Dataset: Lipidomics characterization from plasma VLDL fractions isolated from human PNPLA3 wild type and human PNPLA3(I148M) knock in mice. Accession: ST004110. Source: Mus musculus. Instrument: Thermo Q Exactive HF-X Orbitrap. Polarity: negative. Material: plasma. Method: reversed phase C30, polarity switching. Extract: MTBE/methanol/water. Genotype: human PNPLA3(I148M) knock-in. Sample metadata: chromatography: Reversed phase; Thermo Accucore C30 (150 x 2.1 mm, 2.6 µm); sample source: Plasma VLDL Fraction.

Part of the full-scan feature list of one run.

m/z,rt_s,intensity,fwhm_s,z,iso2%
365.1347,1515,8.6e4,7,-,-
400.1091,1515,8.4e4,9,-,-
297.1535,1515,7.7e4,9,-,-
399.1501,1516,1.3e5,5,-,-
243.0604,1517,1.2e5,44,-,-
257.1256,1517,1.1e5,11,-,-
286.1160,1517,8.5e4,12,-,-
570.8904,1517,7.7e4,6,-,-
606.8490,1518,8.8e4,7,-,-
371.1563,1518,8.4e4,8,-,-
327.0929,1518,8.0e4,5,-,-
369.1400,1518,7.3e4,4,-,-
584.9063,1519,7.1e4,6,-,-
279.1212,1519,5.8e4,7,-,-
278.1111,1519,1.8e5,10,-,-
253.0889,1519,1.7e5,7,-,-
381.1507,1519,1.5e5,10,-,-
375.0983,1519,1.4e5,7,-,-
266.9104,1519,1.3e5,9,-,-
273.1207,1519,1.2e5,12,-,-
413.1411,1519,1.1e5,11,-,-
227.1151,1519,8.4e4,10,-,-
246.1213,1519,8.3e4,8,-,-
219.1096,1519,8.0e4,5,-,-
303.1319,1519,7.8e4,11,-,-
397.1461,1520,2.0e5,5,-,-
229.9159,1520,1.9e5,11,-,-
344.1192,1520,1.9e5,7,-,-
258.1212,1520,1.7e5,9,-,-
300.1317,1520,1.2e5,11,-,-
345.1536,1520,1.2e5,6,-,-
349.1402,1520,1.2e5,4,-,-
304.1267,1520,1.1e5,9,-,-
313.1136,1520,1.1e5,4,-,-
401.1413,1520,1.1e5,8,-,-
345.1034,1520,9.8e4,6,-,-
435.8945,1520,9.8e4,9,-,-
361.1484,1520,9.7e4,5,-,-
288.1316,1520,8.3e4,7,-,-
216.1122,1520,7.9e4,5,-,-
382.1353,1520,7.2e4,4,-,-
235.9332,1520,6.2e4,11,-,-
371.1689,1521,2.3e5,11,-,-
311.0978,1521,2.2e5,4,-,-
357.1530,1521,2.2e5,11,-,-
411.1619,1521,2.2e5,6,-,-
315.1428,1521,2.1e5,6,-,-
272.1371,1521,2.0e5,6,-,-
439.8892,1521,2.0e5,7,-,-
356.1195,1521,2.0e5,7,-,-
333.1534,1521,1.8e5,8,-,-
468.8975,1521,1.8e5,6,-,-
427.2063,1521,1.7e5,6,-,-
385.1847,1521,1.7e5,5,-,-
400.9098,1521,1.6e5,5,-,-
341.1584,1521,1.5e5,10,-,-
373.1847,1521,1.5e5,4,-,-
536.8853,1521,1.5e5,7,-,-
259.1051,1521,1.4e5,7,-,-
287.1479,1521,1.4e5,5,-,-
363.0041,1521,1.4e5,4,-,-
441.1718,1521,1.3e5,7,-,-
373.1477,1521,1.3e5,8,-,-
339.1792,1521,1.3e5,6,-,-
379.1506,1521,1.3e5,11,-,-
213.0991,1521,1.2e5,62,-,-
275.1369,1521,1.2e5,7,-,-
416.1904,1521,1.2e5,5,-,-
301.1635,1521,1.2e5,7,-,-
255.1099,1521,1.1e5,11,-,-
507.8766,1521,1.1e5,4,-,-
385.1470,1521,1.1e5,11,-,-
285.9675,1521,1.0e5,6,-,-
411.2115,1521,1.0e5,6,-,-
276.1315,1521,1.0e5,4,-,-
430.9917,1521,1.0e5,7,-,-
327.1793,1521,9.8e4,7,-,-
425.1413,1521,9.8e4,7,-,-
467.9482,1521,9.7e4,24,-,-
227.9003,1521,9.5e4,5,-,-
792.8610,1521,9.4e4,6,-,-
370.1851,1521,9.3e4,6,-,-
245.1256,1521,9.2e4,4,-,-
229.1310,1521,9.0e4,5,-,-
323.1476,1521,8.7e4,5,-,-
412.8528,1521,7.9e4,7,-,-
334.8980,1521,7.4e4,4,-,-
297.1686,1521,7.4e4,4,-,-
443.2020,1521,6.7e4,5,-,-
355.1376,1521,6.3e4,7,-,-
398.1301,1521,5.6e4,7,-,-
308.9163,1521,5.1e4,4,-,-
325.1635,1522,1.8e5,4,-,-
295.0162,1522,1.5e5,11,-,-
386.1801,1522,1.5e5,6,-,-
439.1567,1522,1.4e5,6,-,-
353.9549,1522,1.4e5,15,-,-
383.1689,1522,1.3e5,6,-,-
514.8935,1522,1.3e5,8,-,-
318.1421,1522,1.3e5,6,-,-
498.9171,1522,1.3e5,5,-,-
400.1956,1522,1.2e5,4,-,-
582.8811,1522,1.1e5,5,-,-
441.2221,1522,9.9e4,4,-,-
566.9037,1522,9.8e4,6,-,-
321.1323,1522,9.7e4,6,-,-
270.1212,1522,8.5e4,5,-,-
357.1899,1522,7.8e4,4,-,-
262.1173,1522,7.8e4,6,-,-
471.2330,1522,7.4e4,4,-,-
469.1671,1522,7.2e4,4,-,-
484.1781,1522,7.0e4,8,-,-
437.1908,1522,7.0e4,5,-,-
446.9062,1523,2.0e5,6,-,-
327.1429,1523,2.0e5,6,-,-
430.9284,1523,1.8e5,8,-,-
457.2173,1523,1.7e5,6,-,-
355.1741,1523,1.7e5,6,-,-
429.1726,1523,1.5e5,9,-,-
369.1531,1523,1.5e5,7,-,-
441.1358,1523,1.3e5,7,-,-
473.2127,1523,1.3e5,5,-,-
439.2067,1523,1.2e5,5,-,-
384.1643,1523,1.1e5,6,-,-
328.9045,1523,1.1e5,4,-,-
311.1480,1523,1.0e5,9,-,-
260.9163,1523,9.7e4,6,-,-
453.2219,1523,7.3e4,5,-,-
236.1140,1523,6.5e4,4,-,-
261.9141,1523,6.4e4,4,-,-
496.2275,1523,6.2e4,4,-,-
387.1644,1524,1.5e5,8,-,-
276.9735,1524,1.4e5,5,-,-
200.9192,1524,1.0e5,13,-,-
487.2283,1524,1.0e5,6,-,-
349.8751,1524,1.0e5,16,-,-
315.1790,1524,9.2e4,4,-,-
336.9423,1524,9.1e4,5,-,-
368.1692,1524,8.1e4,4,-,-
254.9168,1524,7.7e4,7,-,-
301.1528,1524,7.0e4,5,-,-
287.0696,1524,6.8e4,10,-,-
213.0492,1524,6.2e4,5,-,-
425.1915,1524,5.8e4,4,-,-
303.8870,1525,1.0e5,15,-,-
273.0847,1525,9.6e4,12,-,-
455.2023,1525,8.9e4,5,-,-
262.9123,1525,7.6e4,6,-,-
343.9954,1525,7.4e4,4,-,-
356.9247,1525,7.0e4,4,-,-
245.0893,1526,1.0e5,10,-,-
208.0725,1526,8.3e4,26,-,-
304.9142,1526,5.9e4,4,-,-
288.9367,1526,1.7e5,7,-,-
272.9595,1526,1.1e5,11,-,-
248.7303,1526,1.1e5,12,-,-
301.8891,1527,1.4e5,12,-,-
246.9602,1527,7.6e4,8,-,-
400.1074,1529,5.9e4,13,-,-
247.7952,1529,5.8e4,15,-,-
250.1601,1529,5.7e4,10,-,-
259.9362,1530,1.6e5,14,-,-
560.8764,1531,1.1e5,7,-,-
207.8366,1532,1.7e5,6,-,-
248.9493,1532,1.4e5,7,-,-
231.9178,1532,1.3e5,6,-,-
416.8467,1532,1.3e5,5,-,-
507.7990,1532,1.0e5,5,-,-
297.9083,1532,5.9e4,6,-,-
229.9373,1534,2.2e5,10,-,-
543.7816,1534,2.1e5,5,-,-
220.8775,1534,2.1e5,11,-,-
205.8394,1534,1.9e5,9,-,-
219.8785,1534,1.8e5,10,-,-
229.9207,1534,1.8e5,6,-,-
555.8390,1534,1.6e5,4,-,-
216.8795,1534,1.6e5,11,-,-
283.8561,1534,1.6e5,6,-,-
467.7868,1534,1.6e5,5,-,-
209.9266,1534,1.6e5,9,-,-
496.7910,1534,1.5e5,6,-,-
658.7151,1534,1.3e5,6,-,-
218.8779,1534,1.3e5,4,-,-
224.8800,1534,1.1e5,12,-,-
441.7872,1534,1.1e5,6,-,-
535.7936,1534,9.3e4,4,-,-
221.8788,1534,7.0e4,14,-,-
239.9029,1535,7.3e4,19,-,-
372.1275,1536,6.0e4,4,-,-
301.5275,1536,6.0e4,7,-,-
233.1256,1538,1.2e5,31,-,-
249.9639,1541,8.4e4,7,-,-
248.9973,1542,1.5e5,26,-,-
204.9566,1543,9.8e4,66,-,-
226.9178,1544,6.6e4,24,-,-
224.9712,1544,6.9e4,12,-,-
248.9055,1546,1.2e5,3,-,-
203.0600,1546,1.1e5,32,-,-
434.8725,1546,7.4e4,14,-,-
508.8767,1546,6.0e4,35,-,-
